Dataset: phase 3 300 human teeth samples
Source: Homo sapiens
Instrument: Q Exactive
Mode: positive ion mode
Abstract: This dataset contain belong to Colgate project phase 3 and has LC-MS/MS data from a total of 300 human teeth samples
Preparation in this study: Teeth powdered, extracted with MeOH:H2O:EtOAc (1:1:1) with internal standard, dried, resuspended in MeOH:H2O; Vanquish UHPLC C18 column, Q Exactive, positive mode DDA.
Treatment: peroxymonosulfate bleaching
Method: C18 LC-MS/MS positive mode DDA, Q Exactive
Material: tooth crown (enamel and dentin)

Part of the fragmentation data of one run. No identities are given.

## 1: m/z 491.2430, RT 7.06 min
mass/charge & RA \\
491.2433 & 1000 \\
476.2170 & 91 \\
473.2274 & 78 \\
463.2078 & 298 \\
